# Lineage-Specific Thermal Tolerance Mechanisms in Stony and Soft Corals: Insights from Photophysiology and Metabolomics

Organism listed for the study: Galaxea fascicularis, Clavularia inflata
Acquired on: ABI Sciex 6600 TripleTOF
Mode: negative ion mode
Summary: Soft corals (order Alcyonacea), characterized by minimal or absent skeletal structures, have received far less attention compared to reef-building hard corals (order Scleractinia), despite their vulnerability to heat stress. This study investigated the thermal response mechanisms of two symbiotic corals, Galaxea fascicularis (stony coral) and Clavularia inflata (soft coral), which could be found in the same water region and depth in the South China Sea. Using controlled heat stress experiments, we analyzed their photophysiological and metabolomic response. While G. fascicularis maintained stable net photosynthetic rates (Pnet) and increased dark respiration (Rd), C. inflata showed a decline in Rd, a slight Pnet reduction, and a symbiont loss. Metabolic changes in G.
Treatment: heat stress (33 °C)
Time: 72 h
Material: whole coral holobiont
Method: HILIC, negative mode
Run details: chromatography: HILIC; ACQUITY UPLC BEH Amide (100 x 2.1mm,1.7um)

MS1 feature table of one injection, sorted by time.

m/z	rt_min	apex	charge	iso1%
541.263	2.65	2.0e3	-	-
540.362	2.65	1.9e3	-	-
1025.518	2.66	2.1e4	1	58
377.267	2.66	1.6e4	1	21
648.458	2.66	1.5e4	1	40
991.516	2.66	1.3e4	1	77
516.319	2.66	1.1e4	-	-
981.495	2.66	9.4e3	1	47
891.482	2.66	4.7e3	1	54
998.496	2.66	3.3e3	-	-
646.442	2.66	2.8e3	-	-
1019.562	2.66	1.8e3	-	-
337.122	2.67	2.1e4	1	18
871.513	2.67	1.7e4	1	45
259.016	2.67	2.8e3	-	-
142.998	2.67	2.7e3	-	-
407.987	2.67	1.8e3	-	-
999.503	2.68	2.1e4	1	46
621.426	2.68	7.2e3	-	-
869.497	2.68	6.3e3	1	58
621.173	2.68	5.3e3	-	-
312.908	2.68	4.8e3	-	-
674.137	2.68	2.7e3	-	-
1029.529	2.68	2.5e3	-	-
218.010	2.68	1.8e3	-	-
585.195	2.68	1.7e3	-	-
393.202	2.70	1.1e4	-	-
650.472	2.70	8.4e3	1	35
409.982	2.70	2.7e3	-	-
975.503	2.70	2.0e3	-	-
1035.540	2.70	2.0e3	1	71
830.584	2.71	1.7e4	1	44
700.463	2.71	7.2e3	1	41
601.265	2.71	5.1e3	-	-
828.570	2.71	4.3e3	1	49
517.321	2.71	2.8e3	-	-
208.985	2.71	2.6e3	-	-
843.480	2.71	2.2e3	-	-
184.932	2.71	2.0e3	-	-
373.065	2.72	1.4e4	1	11
134.891	2.72	1.4e4	1	8
198.953	2.72	1.4e4	-	-
258.920	2.72	1.4e4	1	19
144.869	2.72	1.1e4	-	-
173.008	2.72	1.1e4	-	-
1007.509	2.72	1.1e4	1	58
654.291	2.72	9.4e3	-	-
579.250	2.72	7.8e3	1	27
353.232	2.72	7.3e3	1	21
339.180	2.72	6.1e3	-	-
312.906	2.72	5.5e3	1	22
330.918	2.72	4.8e3	-	-
182.933	2.72	4.8e3	-	-
257.926	2.72	4.7e3	-	-
148.863	2.72	4.6e3	-	-
300.038	2.72	4.0e3	-	-
300.994	2.72	4.0e3	-	-
276.931	2.72	3.6e3	-	-
542.332	2.72	3.6e3	-	-
371.036	2.72	3.5e3	-	-
213.016	2.72	3.2e3	-	-
369.226	2.72	2.9e3	-	-
302.927	2.72	2.8e3	-	-
326.204	2.72	2.7e3	-	-
606.327	2.72	2.6e3	-	-
766.186	2.72	2.5e3	-	-
271.999	2.72	2.5e3	-	-
525.233	2.72	2.3e3	-	-
316.990	2.72	2.3e3	-	-
712.244	2.72	2.2e3	-	-
380.903	2.72	2.2e3	-	-
159.905	2.72	2.2e3	-	-
977.519	2.72	2.2e3	-	-
166.050	2.72	2.2e3	-	-
605.300	2.72	1.9e3	-	-
318.008	2.72	1.9e3	-	-
709.128	2.72	1.9e3	-	-
332.915	2.72	1.8e3	-	-
662.146	2.72	1.8e3	-	-
252.941	2.72	1.8e3	-	-
243.017	2.72	1.8e3	-	-
241.011	2.72	1.7e3	-	-
335.060	2.72	1.7e3	-	-
983.508	2.73	3.1e4	1	57
577.240	2.73	9.8e3	1	31
155.910	2.73	9.8e3	1	17
129.892	2.73	8.5e3	-	-
124.991	2.73	5.4e3	-	-
997.536	2.73	4.6e3	-	-
341.071	2.73	4.5e3	-	-
707.237	2.73	3.8e3	-	-
197.958	2.73	3.6e3	-	-
266.927	2.73	3.5e3	-	-
219.080	2.73	3.2e3	-	-
406.039	2.73	3.1e3	-	-
264.929	2.73	3.0e3	-	-
266.088	2.73	2.2e3	-	-
963.526	2.73	1.9e3	-	-
772.199	2.74	2.3e4	1	58
802.554	2.74	1.9e4	1	47
